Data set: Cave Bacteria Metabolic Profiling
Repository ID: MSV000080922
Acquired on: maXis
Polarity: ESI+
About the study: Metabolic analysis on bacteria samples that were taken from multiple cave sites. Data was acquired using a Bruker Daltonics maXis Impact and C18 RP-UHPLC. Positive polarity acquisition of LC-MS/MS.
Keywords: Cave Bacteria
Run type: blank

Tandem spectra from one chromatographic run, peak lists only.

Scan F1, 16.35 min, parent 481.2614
481.263  100%
472.047  10%
471.201  11%
463.287  10%
400.837  10%
378.806  11%
373.993  10%
369.211  10%
361.833  17%
359.796  11%
359.343  10%
353.130  11%
321.997  11%
321.858  12%
310.889  11%
271.130  11%
268.176  13%
238.146  11%
235.067  11%
214.914  15%
174.912  14%
112.074  12%

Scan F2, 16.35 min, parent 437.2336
437.234  100%
401.450  12%
394.341  12%
346.854  12%
339.013  13%
334.926  12%
334.864  18%
333.124  13%
331.206  12%
328.028  12%
327.326  12%
319.796  12%
305.134  12%
287.935  13%
287.153  12%
239.080  12%
233.941  12%
215.932  13%
214.916  16%
208.042  12%
172.093  20%
161.870  12%

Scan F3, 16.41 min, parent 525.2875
525.286  100%
482.793  10%
428.974  10%
411.377  11%
395.459  10%
386.451  10%
365.155  10%
318.259  11%
306.160  10%
299.098  10%
284.137  10%
277.849  12%
276.846  10%
250.943  14%
242.145  10%
239.009  10%
234.962  12%
232.924  26%
159.092  10%
136.079  10%
130.061  11%
110.070  13%

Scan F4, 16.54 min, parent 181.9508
174.991  12%
167.927  10%
162.065  10%
153.105  11%
153.068  12%
141.961  10%
140.952  12%
137.059  11%
135.082  10%
131.977  12%
131.928  11%
128.938  16%
119.942  12%
118.942  19%
117.936  13%
111.969  11%
107.070  10%
105.040  12%
101.949  10%
100.934  23%
97.969  100%
95.974  16%

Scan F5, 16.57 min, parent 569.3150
569.311  100%
513.689  13%
502.340  12%
497.735  12%
481.239  13%
475.186  12%
457.410  16%
454.820  12%
426.692  13%
404.152  13%
391.866  14%
356.429  12%
350.826  13%
331.157  14%
303.106  14%
283.072  12%
271.039  12%
254.095  13%
250.924  12%
248.114  12%
240.057  14%
140.083  14%

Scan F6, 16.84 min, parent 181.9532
152.064  7%
148.959  8%
141.958  20%
135.079  8%
132.962  10%
123.051  8%
120.081  8%
118.941  11%
116.965  8%
113.964  18%
112.062  8%
110.977  8%
110.072  10%
105.034  11%
100.947  7%
100.930  25%
98.970  7%
97.969  100%
97.043  8%
93.043  8%
91.056  8%
90.904  8%

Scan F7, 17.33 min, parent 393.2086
393.207  100%
347.189  7%
329.174  4%
327.160  8%
311.167  10%
307.936  4%
285.090  4%
278.844  4%
274.857  4%
269.330  4%
267.079  4%
263.974  4%
257.169  4%
248.217  6%
207.092  4%
197.106  4%
193.072  4%
157.001  4%
156.073  4%
151.095  4%
149.024  6%
141.824  4%

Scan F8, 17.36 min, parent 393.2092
393.208  100%
329.174  9%
329.080  5%
327.167  11%
317.086  5%
309.149  9%
307.136  9%
303.851  5%
302.864  4%
285.085  7%
279.099  5%
273.752  4%
267.088  5%
263.832  4%
261.095  6%
255.835  4%
255.088  5%
255.063  5%
243.005  5%
143.041  5%
140.997  6%
110.074  7%

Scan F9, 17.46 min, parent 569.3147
569.314  100%
554.232  3%
543.062  3%
438.816  2%
435.247  2%
433.089  3%
424.289  3%
419.443  2%
419.065  3%
411.903  2%
408.776  3%
390.887  3%
387.432  3%
362.966  3%
344.933  2%
279.930  2%
272.058  3%
257.194  3%
194.938  3%
186.122  3%
178.790  2%
172.100  4%

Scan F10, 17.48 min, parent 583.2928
583.295  100%
531.520  14%
526.288  16%
525.288  20%
520.977  14%
479.871  14%
472.942  14%
341.815  12%
341.018  13%
319.061  13%
304.371  13%
298.847  12%
286.026  14%
274.101  14%
242.080  14%
221.991  13%
216.964  14%
213.087  13%
197.130  19%
172.099  12%
156.071  13%
74.081  12%

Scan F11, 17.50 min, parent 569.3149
569.315  100%
552.212  7%
545.715  8%
524.945  8%
520.882  7%
516.703  8%
457.240  8%
448.955  7%
409.408  7%
394.839  7%
362.902  8%
346.306  7%
314.180  7%
300.375  7%
292.150  7%
266.003  7%
263.916  7%
254.102  8%
217.131  8%
173.097  7%
136.060  9%
129.103  8%

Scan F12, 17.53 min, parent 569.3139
569.312  100%
520.251  10%
516.368  11%
506.264  12%
463.338  10%
454.316  11%
445.252  9%
438.158  11%
413.849  9%
404.851  9%
398.318  11%
383.058  12%
331.193  9%
315.336  10%
305.193  9%
302.985  11%
211.032  9%
177.019  9%
164.157  9%
138.055  10%
121.104  9%
73.885  10%

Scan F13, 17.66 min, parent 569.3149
569.313  100%
567.313  18%
523.235  17%
521.372  13%
476.103  13%
469.146  13%
462.988  14%
451.816  17%
438.329  13%
399.426  15%
396.318  14%
372.926  16%
351.843  14%
348.381  16%
337.854  16%
330.076  12%
316.040  19%
304.170  14%
279.060  13%
186.125  15%
129.108  15%
102.058  13%

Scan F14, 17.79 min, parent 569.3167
569.317  100%
522.217  11%
436.911  11%
430.392  9%
430.107  11%
401.037  9%
379.999  9%
371.982  9%
331.222  11%
326.216  11%
308.914  11%
291.183  9%
254.099  9%
243.005  11%
229.084  10%
183.114  10%
179.003  10%
165.057  12%
134.051  10%
129.101  11%
124.102  9%
115.976  9%

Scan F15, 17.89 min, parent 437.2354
437.232  100%
403.744  11%
393.000  11%
379.142  10%
368.123  10%
363.875  12%
363.155  10%
362.292  10%
331.215  13%
313.225  9%
297.125  9%
267.077  10%
258.007  9%
255.158  11%
218.139  12%
213.087  10%
202.888  10%
197.871  10%
197.139  11%
193.077  11%
172.096  9%
160.986  11%

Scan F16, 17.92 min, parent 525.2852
525.286  100%
447.995  7%
435.246  7%
411.066  9%
404.699  8%
361.925  7%
361.192  9%
355.244  9%
348.885  8%
311.103  7%
298.991  8%
294.830  8%
288.141  7%
242.249  7%
231.061  7%
222.919  7%
202.036  7%
198.092  7%
186.106  8%
172.094  11%
158.088  7%
130.085  7%

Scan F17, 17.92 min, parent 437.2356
437.232  100%
435.235  12%
421.052  11%
360.727  12%
344.853  11%
310.918  11%
301.092  10%
297.992  10%
286.907  11%
270.097  11%
267.051  10%
255.027  11%
249.798  10%
244.827  10%
223.082  11%
217.984  14%
213.110  11%
205.065  10%
186.117  10%
166.018  11%
144.068  14%
130.087  19%

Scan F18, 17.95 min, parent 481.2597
481.263  100%
439.874  11%
428.723  9%
391.083  10%
389.921  12%
377.222  11%
372.442  13%
370.136  10%
352.096  13%
329.033  12%
327.186  9%
267.048  10%
257.063  9%
254.140  10%
253.133  10%
238.183  12%
207.126  10%
194.075  13%
191.052  10%
186.958  10%
186.103  10%
129.053  10%

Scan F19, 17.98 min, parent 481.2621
481.260  100%
450.422  6%
386.228  8%
385.994  6%
383.093  7%
378.949  7%
365.025  7%
333.077  6%
322.132  7%
306.939  6%
289.107  6%
288.999  7%
268.857  6%
268.109  8%
261.101  6%
254.104  10%
247.044  6%
223.029  6%
215.844  7%
214.998  6%
173.100  6%
165.141  6%

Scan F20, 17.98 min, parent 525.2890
525.287  100%
483.317  10%
448.214  13%
430.672  13%
406.689  12%
389.065  14%
364.293  11%
359.212  10%
342.664  11%
324.044  12%
308.121  11%
305.975  11%
295.186  10%
256.230  11%
253.054  13%
201.142  11%
183.115  10%
172.097  17%
166.090  13%
159.087  20%
123.121  15%
120.083  11%

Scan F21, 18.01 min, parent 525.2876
525.288  100%
523.482  15%
523.266  12%
475.769  13%
334.722  11%
303.130  12%
301.151  11%
278.084  11%
267.962  11%
267.136  11%
256.229  16%
228.104  11%
203.914  12%
172.104  11%
166.141  10%
166.008  10%
164.945  11%
163.079  11%
159.091  17%
144.104  12%
101.071  10%
100.080  11%

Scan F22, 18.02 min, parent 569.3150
569.313  100%
554.105  10%
444.854  9%
439.737  10%
404.927  9%
395.095  9%
389.210  9%
375.140  9%
374.009  9%
372.135  11%
371.254  10%
369.089  9%
363.008  9%
341.249  11%
337.096  9%
328.039  11%
312.125  9%
305.051  9%
279.043  10%
254.102  11%
221.097  8%
66.920  10%

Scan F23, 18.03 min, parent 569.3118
569.311  100%
549.156  8%
473.945  11%
456.110  8%
451.811  12%
425.715  9%
425.055  8%
412.066  10%
374.036  8%
342.142  8%
330.969  10%
312.719  10%
303.965  8%
297.036  9%
276.809  8%
217.075  9%
205.975  9%
172.118  10%
172.097  9%
158.081  9%
136.098  9%
136.075  10%

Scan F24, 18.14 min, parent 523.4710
523.475  43%
470.714  42%
401.829  41%
363.652  46%
355.207  43%
345.049  43%
325.166  41%
314.948  42%
311.150  46%
310.214  50%
309.966  52%
304.908  49%
297.125  41%
285.142  44%
278.104  47%
271.143  46%
270.964  44%
270.198  42%
203.069  42%
172.096  100%
165.878  44%
95.091  69%

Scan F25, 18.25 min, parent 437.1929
419.276  44%
408.266  38%
345.101  35%
333.135  40%
323.150  36%
319.192  37%
315.188  37%
277.064  36%
268.101  39%
259.920  39%
251.113  35%
251.091  37%
223.023  37%
213.145  43%
212.087  100%
206.092  45%
197.123  44%
187.026  36%
155.989  38%
151.055  39%
121.105  36%
120.079  41%

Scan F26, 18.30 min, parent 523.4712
432.377  73%
385.224  77%
355.184  83%
351.693  72%
335.016  72%
326.187  77%
314.158  76%
295.079  77%
293.174  84%
252.137  83%
242.055  83%
231.073  76%
230.974  87%
215.975  73%
213.026  76%
172.098  75%
166.998  100%
164.149  96%
158.962  87%
128.954  84%
109.103  76%
102.082  76%

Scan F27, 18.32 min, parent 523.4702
523.472  58%
467.756  54%
464.413  63%
428.089  58%
366.166  52%
320.027  56%
318.887  50%
299.160  77%
297.125  58%
283.055  73%
271.979  53%
259.136  55%
255.990  55%
253.063  55%
243.138  57%
235.000  60%
226.955  60%
181.083  65%
172.098  100%
136.061  65%
109.103  50%
95.085  53%

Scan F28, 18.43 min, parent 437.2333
437.235  100%
361.196  7%
333.853  8%
302.943  9%
268.958  8%
248.142  8%
227.072  8%
225.177  11%
223.091  8%
216.806  8%
215.967  8%
206.988  8%
205.017  8%
191.014  8%
189.158  9%
185.012  9%
170.162  8%
144.104  7%
130.085  8%
128.956  8%
126.085  7%
109.100  7%

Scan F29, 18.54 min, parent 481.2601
481.259  100%
437.014  7%
359.098  7%
318.915  6%
283.256  7%
270.103  6%
254.096  7%
252.128  6%
248.254  7%
226.073  8%
209.099  7%
184.887  7%
179.095  7%
172.092  12%
158.081  10%
135.079  7%
132.987  7%
129.069  7%
105.066  6%
104.105  6%
103.061  6%
100.076  7%

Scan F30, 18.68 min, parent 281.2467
247.238  10%
213.868  10%
208.887  10%
208.137  10%
205.208  10%
193.937  10%
167.999  10%
163.148  9%
162.911  11%
150.050  12%
150.028  17%
149.023  100%
136.040  10%
135.116  10%
135.079  12%
135.038  10%
134.099  11%
123.121  11%
121.105  10%
121.028  13%
113.061  12%
107.089  12%

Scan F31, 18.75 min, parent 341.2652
341.264  100%
329.260  11%
325.302  10%
296.724  10%
281.189  10%
261.223  15%
240.897  12%
239.209  11%
237.175  9%
226.967  9%
221.118  12%
221.094  9%
220.214  14%
207.115  9%
196.857  12%
162.906  11%
151.109  9%
137.093  9%
135.114  9%
132.018  10%
121.100  10%
106.036  9%

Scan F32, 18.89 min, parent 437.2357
437.235  100%
397.240  8%
391.150  6%
377.295  6%
375.278  7%
332.250  6%
325.226  8%
299.043  7%
277.246  7%
268.108  6%
253.867  6%
239.098  8%
229.993  7%
222.240  8%
184.883  7%
168.087  8%
167.145  9%
161.132  7%
125.096  7%
123.083  7%
121.105  7%
101.073  7%

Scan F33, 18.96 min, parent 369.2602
369.258  100%
351.302  10%
349.304  9%
327.337  8%
260.016  9%
255.075  10%
235.210  11%
213.131  10%
205.151  9%
193.118  11%
191.176  10%
189.172  10%
187.984  10%
185.903  10%
184.887  27%
174.140  9%
145.103  9%
141.091  9%
131.085  10%
105.068  9%
94.079  11%
91.061  10%

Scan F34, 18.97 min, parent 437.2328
437.235  100%
435.310  11%
429.830  11%
419.662  9%
392.275  9%
358.891  10%
349.271  9%
327.240  9%
271.169  9%
261.953  8%
253.052  9%
195.112  9%
186.111  8%
184.888  15%
168.138  11%
146.033  10%
136.118  10%
135.123  10%
133.095  9%
126.971  9%
110.107  9%
95.083  17%

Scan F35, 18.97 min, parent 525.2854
525.285  100%
523.468  9%
522.591  15%
495.821  10%
395.067  8%
383.268  8%
359.045  8%
341.238  10%
326.912  8%
267.743  8%
249.176  11%
225.201  10%
190.906  15%
172.094  9%
151.151  10%
149.093  11%
130.099  9%
128.954  9%
126.117  9%
124.087  9%
121.098  8%
107.965  8%

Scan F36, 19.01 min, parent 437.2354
437.235  100%
435.221  7%
430.910  7%
391.329  9%
371.221  9%
288.269  7%
276.227  9%
272.169  9%
272.116  9%
252.872  8%
245.067  10%
233.130  7%
231.155  7%
228.016  7%
226.940  7%
186.113  8%
184.915  7%
184.890  13%
166.095  8%
164.919  7%
152.056  12%
141.084  9%

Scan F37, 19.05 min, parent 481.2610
481.261  100%
478.257  7%
470.391  10%
463.805  8%
460.130  8%
426.819  8%
377.314  8%
375.375  8%
302.824  7%
301.282  9%
299.783  7%
284.814  8%
281.025  12%
215.105  8%
207.066  10%
197.064  9%
184.892  8%
177.013  8%
172.096  14%
158.079  8%
150.046  9%
140.073  9%

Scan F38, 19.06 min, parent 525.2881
525.291  100%
523.470  13%
523.265  11%
522.604  11%
456.449  9%
421.840  8%
359.212  8%
344.798  10%
342.767  8%
318.121  10%
284.820  11%
268.942  8%
260.087  9%
252.879  11%
250.921  9%
246.080  7%
226.076  10%
207.210  11%
184.890  30%
176.105  7%
140.064  8%
102.064  8%

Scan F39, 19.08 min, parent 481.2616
481.259  100%
479.270  6%
463.411  8%
414.268  8%
402.227  9%
388.305  6%
369.712  7%
367.159  7%
358.274  8%
358.011  6%
344.798  9%
341.161  9%
338.189  7%
293.201  6%
228.119  8%
226.952  8%
221.224  8%
185.884  8%
172.091  7%
167.078  7%
137.132  7%
101.061  8%

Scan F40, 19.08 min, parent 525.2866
525.287  100%
523.472  9%
522.989  6%
507.432  6%
487.385  6%
442.463  8%
385.272  6%
359.219  7%
358.191  6%
345.189  7%
324.803  8%
269.062  6%
267.054  6%
252.877  11%
197.131  6%
193.196  8%
185.885  9%
184.889  23%
182.895  7%
136.061  6%
123.119  8%
107.963  6%

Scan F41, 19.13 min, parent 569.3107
569.311  100%
567.297  14%
424.105  11%
383.674  8%
362.769  10%
358.903  8%
347.787  8%
347.201  9%
311.094  9%
297.145  9%
291.223  11%
274.829  10%
244.147  10%
231.095  9%
200.973  11%
190.890  9%
185.889  10%
184.891  10%
181.102  10%
172.092  10%
163.000  15%
158.963  12%

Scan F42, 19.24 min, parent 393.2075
393.208  100%
391.186  15%
390.211  10%
375.313  10%
349.044  12%
347.205  10%
251.157  10%
238.907  10%
213.038  10%
185.890  12%
184.891  17%
176.989  10%
174.999  21%
173.008  18%
172.027  14%
170.997  13%
158.083  14%
149.023  13%
123.112  10%
116.988  10%
107.089  10%
98.959  13%

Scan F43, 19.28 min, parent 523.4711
521.337  32%
476.311  35%
431.378  31%
390.698  31%
381.170  33%
342.771  34%
320.858  49%
317.192  38%
288.935  34%
269.934  31%
268.812  38%
257.108  35%
252.876  72%
247.094  31%
199.089  41%
193.918  34%
184.888  100%
164.934  39%
158.081  36%
144.070  37%
123.117  32%
109.116  42%

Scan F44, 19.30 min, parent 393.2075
393.210  100%
391.266  9%
377.175  10%
336.044  10%
335.170  11%
313.166  10%
311.988  12%
236.065  11%
219.210  9%
211.153  9%
202.851  11%
185.930  11%
184.888  16%
182.893  10%
174.988  10%
172.099  10%
164.144  10%
150.029  12%
149.021  27%
146.021  10%
131.003  11%
121.098  10%

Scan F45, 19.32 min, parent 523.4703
523.468  71%
521.372  44%
480.067  62%
436.259  45%
405.015  100%
393.110  44%
391.799  49%
355.188  43%
321.858  58%
319.306  47%
293.174  57%
292.167  48%
288.053  50%
271.828  51%
258.858  42%
252.871  72%
194.073  53%
185.884  51%
184.889  64%
183.054  41%
164.924  47%
111.119  51%

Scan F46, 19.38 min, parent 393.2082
393.206  100%
390.965  9%
363.176  17%
350.163  10%
308.288  13%
296.789  12%
273.798  11%
259.081  10%
231.908  12%
209.079  10%
185.889  11%
184.990  15%
174.990  11%
173.011  10%
170.995  19%
170.967  9%
149.051  11%
149.027  15%
143.003  15%
140.083  12%
132.061  12%
130.997  10%

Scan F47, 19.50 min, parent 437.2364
437.235  100%
390.247  8%
362.157  10%
354.219  7%
332.816  8%
316.941  8%
313.160  7%
278.937  7%
272.766  8%
264.094  8%
242.866  8%
210.175  7%
204.048  8%
201.018  8%
186.926  7%
184.889  17%
172.100  7%
158.992  8%
148.037  7%
145.010  7%
142.977  7%
98.958  7%

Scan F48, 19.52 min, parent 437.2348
437.234  100%
406.240  7%
368.986  6%
348.781  6%
332.816  7%
311.140  7%
296.940  9%
279.827  6%
250.263  8%
245.070  9%
223.017  6%
222.866  6%
221.878  6%
212.088  6%
202.054  8%
187.021  7%
186.885  7%
184.897  8%
179.154  7%
173.010  7%
137.132  6%
132.994  6%

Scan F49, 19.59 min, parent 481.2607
481.261  100%
449.486  11%
423.307  8%
371.786  9%
350.811  8%
343.161  9%
314.169  9%
312.983  9%
293.180  9%
288.884  11%
285.945  8%
255.106  9%
240.927  12%
234.973  8%
226.088  8%
204.173  8%
203.061  9%
178.057  8%
174.907  9%
145.026  8%
132.992  8%
101.061  8%

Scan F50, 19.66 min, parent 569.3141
569.315  100%
567.292  14%
524.777  9%
516.061  13%
478.727  11%
472.968  11%
429.299  9%
384.889  9%
354.757  12%
337.112  9%
319.825  10%
317.132  9%
314.744  13%
305.155  13%
299.150  10%
281.883  9%
274.832  9%
259.863  9%
245.080  9%
212.084  9%
200.948  10%
185.895  11%

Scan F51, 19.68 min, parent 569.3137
569.314  100%
566.257  14%
476.268  14%
405.776  19%
365.147  13%
363.016  16%
337.258  13%
326.220  14%
305.847  13%
304.059  19%
303.169  12%
292.888  13%
287.929  13%
242.875  21%
226.951  13%
199.154  13%
186.866  13%
184.891  14%
164.068  13%
162.914  14%
159.025  13%
114.042  13%

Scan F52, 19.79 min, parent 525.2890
525.289  100%
523.475  13%
522.626  7%
521.223  7%
413.424  7%
383.059  7%
364.278  8%
337.175  7%
326.087  7%
307.173  7%
293.184  8%
282.882  8%
281.089  7%
257.714  12%
233.063  8%
228.047  7%
226.953  10%
218.117  8%
213.111  8%
211.148  7%
158.957  7%
156.946  7%

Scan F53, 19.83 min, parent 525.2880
525.287  100%
486.172  7%
478.732  11%
437.369  7%
349.342  8%
323.043  8%
322.775  9%
314.854  13%
313.898  9%
309.812  10%
309.163  10%
296.126  7%
284.928  7%
232.976  7%
231.969  7%
217.117  8%
211.146  8%
172.105  7%
171.907  9%
156.126  7%
148.114  7%
144.102  9%
